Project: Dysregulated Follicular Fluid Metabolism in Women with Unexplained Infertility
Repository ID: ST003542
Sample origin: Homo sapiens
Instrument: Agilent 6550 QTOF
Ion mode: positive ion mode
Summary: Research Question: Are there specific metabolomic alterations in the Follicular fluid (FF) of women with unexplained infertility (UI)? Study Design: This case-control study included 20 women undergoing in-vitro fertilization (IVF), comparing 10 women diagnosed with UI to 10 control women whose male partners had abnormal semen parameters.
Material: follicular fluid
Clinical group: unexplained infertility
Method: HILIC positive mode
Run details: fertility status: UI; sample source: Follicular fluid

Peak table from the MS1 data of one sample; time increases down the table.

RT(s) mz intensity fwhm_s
759 179.0703 3.0e3 62
759 268.1658 2.2e3 30
759 328.1715 1.7e3 58
764 217.0879 5.0e3 372
764 268.1693 2.1e3 55
767 238.1233 1.8e3 28
767 488.2488 1.5e3 33
770 132.1007 2.0e3 126
770 456.2435 1.8e3 99
775 440.2194 2.9e3 33
775 549.2666 1.7e3 32
775 382.2433 1.6e3 33
778 190.1062 2.7e3 44
778 148.0457 2.1e3 87
778 526.3323 2.0e3 22
778 376.2246 1.6e3 36
781 102.0538 2.9e3 378
781 121.0108 2.3e3 294
781 550.3214 1.8e3 22
781 473.0890 1.8e3 26
786 316.2049 1.7e3 37
792 244.2249 1.7e3 25
797 111.0098 4.2e3 339
797 488.2135 2.9e3 358
797 407.1554 2.0e3 117
797 318.1010 1.7e3 30
797 449.2038 1.7e3 16
799 520.3162 2.4e3 18
799 130.0863 1.9e3 26
799 552.2835 1.8e3 61
799 101.0044 1.6e3 44
803 339.1978 3.4e3 44
803 395.1963 3.0e3 105
803 593.3134 1.7e3 33
807 175.0780 1.8e3 90
807 533.3067 1.8e3 51
807 206.1370 1.8e3 55
807 337.2117 1.7e3 52
807 284.1678 1.7e3 29
807 608.3759 1.6e3 68
810 339.1627 2.6e3 27
810 526.3036 2.0e3 33
810 377.1846 1.9e3 133
814 267.1340 2.8e3 22
814 341.1369 2.1e3 185
814 306.1133 1.7e3 51
819 450.2693 2.1e3 132
825 154.0483 2.6e3 157
825 229.0986 2.1e3 255
825 365.1028 1.9e3 51
829 132.0163 3.0e3 336
829 220.0799 2.8e3 432
829 461.2462 1.8e3 44
832 282.1530 2.2e3 106
832 333.1825 2.2e3 33
832 238.1253 2.1e3 68
832 243.1436 1.8e3 44
836 141.0353 5.6e3 342
836 623.3756 1.8e3 33
840 171.0460 1.8e3 131
843 378.1658 2.2e3 406
843 252.0340 2.2e3 309
843 367.1375 1.8e3 41
843 448.2189 1.8e3 41
847 307.1294 3.7e3 645
847 179.0701 3.1e3 36
847 331.1451 2.2e3 76
851 219.1016 3.4e3 385
851 331.0917 1.9e3 49
851 107.0144 1.8e3 39
851 261.0888 1.8e3 79
851 382.2426 1.7e3 32
854 339.1974 3.1e3 22
854 158.0615 2.4e3 382
854 111.0797 2.1e3 82
854 653.3635 1.7e3 95
858 567.2783 3.0e3 477
858 361.1564 2.6e3 487
858 480.2804 2.5e3 105
858 215.0017 2.1e3 335
858 389.1478 2.1e3 73
858 318.0997 2.0e3 65
858 371.2167 1.6e3 33
862 438.2623 4.7e3 48
862 579.3131 2.3e3 57
865 115.0195 6.5e3 350
865 581.2938 2.2e3 289
865 477.1892 2.2e3 335
865 399.2115 1.7e3 32
868 479.2948 3.1e3 109
868 148.0452 2.0e3 68
873 313.0358 4.0e3 554
873 496.2762 3.0e3 57
873 562.3303 2.2e3 475
873 367.2343 2.0e3 71
875 411.1078 5.0e3 637
875 113.0040 4.5e3 328
875 129.0355 4.5e3 328
875 154.1324 3.6e3 541
875 124.0380 3.5e3 570
875 260.0937 3.5e3 575
875 491.2932 2.8e3 394
875 526.3034 2.3e3 43
879 438.2057 3.0e3 509
879 264.1042 3.0e3 497
879 520.3260 2.9e3 148
879 148.0580 2.6e3 65
879 536.3103 2.5e3 43
879 538.3032 2.4e3 240
879 407.1566 1.9e3 32
879 461.2411 1.9e3 57
879 306.1132 1.6e3 32
883 367.1683 5.2e3 578
883 253.1463 3.6e3 28
883 526.3224 2.9e3 98
883 357.1657 2.7e3 530
883 267.1256 2.6e3 28
883 510.3077 2.6e3 298
883 233.1179 2.5e3 350
883 303.1348 2.4e3 533
883 609.3617 1.9e3 92
883 328.1705 1.9e3 33
886 495.2905 6.5e3 44
886 200.0722 3.1e3 405
886 550.3236 2.4e3 25
886 408.2244 2.2e3 80
886 332.1265 1.9e3 318
886 115.0512 1.8e3 76
886 367.1368 1.7e3 22
890 349.1572 2.5e3 538
890 349.0802 2.2e3 157
890 167.0354 1.7e3 46
894 606.3246 2.3e3 398
894 432.1897 1.7e3 39
897 145.0304 4.1e3 358
897 324.1584 4.1e3 665
897 495.2625 4.0e3 44
897 339.1618 3.3e3 25
897 536.3183 2.9e3 19
897 253.0309 2.0e3 65
897 665.3611 1.7e3 68
901 173.0613 6.2e3 399
901 104.0155 6.1e3 384
901 139.0233 3.7e3 355
901 550.3330 2.5e3 44
901 176.0997 2.3e3 112
901 415.1619 2.1e3 313
905 217.0484 5.6e3 508
905 679.3758 1.8e3 65
908 268.1047 4.3e3 489
908 202.1783 2.0e3 47
908 639.3784 2.0e3 149
912 179.0561 5.0e3 339
912 267.1122 2.6e3 65
912 548.3148 2.2e3 152
912 442.2523 2.2e3 268
912 399.2095 2.1e3 40
912 132.1007 1.8e3 67
912 201.0978 1.7e3 19
916 401.1824 3.6e3 633
916 118.0005 3.3e3 358
916 420.1935 2.4e3 405
919 146.0798 2.4e3 25
919 439.2680 2.2e3 166
919 418.1763 2.1e3 278
922 622.3183 2.4e3 325
922 245.0936 2.2e3 340
927 453.2479 4.4e3 641
927 522.2605 3.5e3 632
927 278.1050 3.0e3 373
927 624.3347 2.7e3 429
927 497.2442 2.5e3 409
927 175.0785 1.8e3 18
927 681.3592 1.7e3 25
930 549.2938 3.1e3 384
930 349.2112 3.1e3 621
933 424.2269 6.6e3 644
933 339.1977 3.6e3 123
933 479.2966 2.9e3 15
933 348.1921 2.4e3 518
933 427.2708 1.9e3 53
933 488.2489 1.6e3 32
938 134.0262 6.2e3 445
938 192.1215 4.8e3 622
938 219.0849 4.0e3 621
938 189.1221 2.8e3 470
938 268.1667 2.7e3 96
938 434.2098 2.5e3 436
938 193.0514 2.4e3 278
938 420.2596 2.3e3 202
938 533.3047 2.3e3 75
938 544.2918 2.0e3 125
938 555.3311 1.9e3 29
940 323.1744 3.9e3 361
940 477.2516 2.7e3 633
940 363.1738 2.6e3 526
940 597.3632 2.1e3 132
940 294.1498 1.9e3 64
944 409.2438 3.9e3 192
944 342.2195 2.7e3 306
